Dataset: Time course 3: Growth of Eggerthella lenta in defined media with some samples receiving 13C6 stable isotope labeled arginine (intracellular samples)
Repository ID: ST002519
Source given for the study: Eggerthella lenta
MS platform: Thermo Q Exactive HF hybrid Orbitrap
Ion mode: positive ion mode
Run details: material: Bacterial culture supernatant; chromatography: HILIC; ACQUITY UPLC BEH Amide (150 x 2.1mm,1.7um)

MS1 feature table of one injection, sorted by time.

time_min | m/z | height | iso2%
11.08 | 196.2198 | 6.3e4 | -
11.08 | 78.0422 | 6.1e4 | -
11.08 | 230.8901 | 3.7e4 | -
11.08 | 314.8502 | 3.2e4 | -
11.09 | 113.9638 | 2.9e5 | -
11.09 | 198.1768 | 2.5e5 | -
11.09 | 214.1208 | 1.5e5 | -
11.09 | 220.8916 | 3.8e4 | -
11.09 | 139.0503 | 3.6e4 | -
11.09 | 155.0816 | 3.3e4 | -
11.09 | 75.0553 | 3.1e4 | -
11.09 | 196.9434 | 3.0e4 | -
11.09 | 104.1070 | 2.9e4 | -
11.09 | 149.9531 | 2.8e4 | -
11.09 | 166.0978 | 2.7e4 | -
11.10 | 214.0603 | 1.2e5 | -
11.10 | 121.0840 | 3.0e4 | -
11.12 | 118.0687 | 3.8e4 | -
11.14 | 214.1428 | 1.7e5 | -
11.14 | 214.0568 | 1.2e5 | -
11.14 | 77.0372 | 7.0e4 | -
11.14 | 628.3836 | 4.0e4 | -
11.14 | 118.1226 | 2.6e4 | -
11.15 | 86.0601 | 3.2e5 | -
11.15 | 87.0918 | 2.3e5 | -
11.15 | 75.0999 | 1.6e5 | -
11.15 | 90.9768 | 3.0e4 | -
11.15 | 134.1176 | 2.7e4 | -
11.17 | 196.1527 | 6.8e4 | -
11.17 | 216.0734 | 5.7e4 | -
11.17 | 540.3313 | 4.4e4 | -
11.17 | 288.1964 | 3.0e4 | -
11.17 | 146.0600 | 3.0e4 | -
11.17 | 388.3422 | 2.7e4 | -
11.18 | 196.2218 | 5.4e4 | -
11.19 | 196.1615 | 1.9e5 | -
11.19 | 121.9663 | 1.4e5 | -
11.19 | 119.0856 | 7.6e4 | -
11.19 | 206.0667 | 3.1e4 | -
11.20 | 88.0757 | 2.5e5 | -
11.20 | 70.0652 | 2.4e5 | -
11.20 | 88.1121 | 8.1e4 | -
11.20 | 103.0543 | 2.6e4 | -
11.21 | 196.1803 | 1.6e5 | -
11.21 | 101.0791 | 1.5e5 | -
11.21 | 159.0266 | 6.4e4 | -
11.21 | 196.1193 | 6.2e4 | -
11.21 | 158.0346 | 6.1e4 | -
11.21 | 132.1044 | 4.6e4 | -
11.21 | 237.0746 | 3.9e4 | -
11.21 | 133.0318 | 3.7e4 | -
11.21 | 169.0972 | 3.3e4 | -
11.21 | 453.7858 | 2.8e4 | -
11.21 | 144.1385 | 2.6e4 | -
11.22 | 214.1498 | 3.3e5 | -
11.22 | 113.9638 | 2.8e5 | -
11.22 | 100.1121 | 1.6e5 | -
11.22 | 105.9539 | 1.1e5 | -
11.22 | 214.2111 | 5.2e4 | -
11.22 | 178.0352 | 3.5e4 | -
11.22 | 137.0711 | 2.8e4 | -
11.23 | 88.0758 | 2.5e5 | -
11.23 | 157.1336 | 3.5e4 | -
11.23 | 153.1024 | 3.2e4 | -
11.23 | 80.0495 | 2.6e4 | -
11.24 | 231.1302 | 7.8e4 | -
11.24 | 72.0444 | 3.5e4 | -
11.24 | 159.1211 | 2.9e4 | -
11.26 | 213.8690 | 3.6e4 | -
11.28 | 102.1278 | 9.5e4 | -
11.28 | 213.9663 | 4.7e4 | -
11.28 | 73.0649 | 3.2e4 | -
11.29 | 196.1881 | 4.0e4 | -
11.29 | 206.0668 | 3.1e4 | -
11.29 | 119.1001 | 2.8e4 | -
11.30 | 288.1965 | 3.8e4 | -
11.30 | 73.0889 | 3.1e4 | -
11.30 | 107.9668 | 2.6e4 | -
11.31 | 87.0917 | 2.1e5 | -
11.31 | 75.0553 | 3.1e4 | -
11.31 | 141.9554 | 3.0e4 | -
11.32 | 198.1814 | 1.9e5 | -
11.32 | 216.0810 | 1.7e5 | -
11.32 | 584.8596 | 4.7e4 | -
11.32 | 101.0711 | 3.6e4 | -
11.32 | 606.8713 | 3.5e4 | -
11.32 | 91.0583 | 3.5e4 | -
11.32 | 119.0711 | 3.0e4 | -
11.32 | 81.0335 | 3.0e4 | -
11.32 | 420.3189 | 2.9e4 | -
11.33 | 233.1219 | 8.1e4 | -
11.33 | 171.1128 | 3.2e4 | -
11.33 | 106.0490 | 2.9e4 | -
11.33 | 153.0659 | 2.8e4 | -
11.34 | 130.0864 | 2.5e5 | -
11.34 | 140.9965 | 7.3e4 | -
11.34 | 114.1278 | 3.0e4 | -
11.34 | 111.9684 | 2.7e4 | -
11.35 | 88.0758 | 2.6e5 | -
11.35 | 61.0398 | 2.2e5 | -
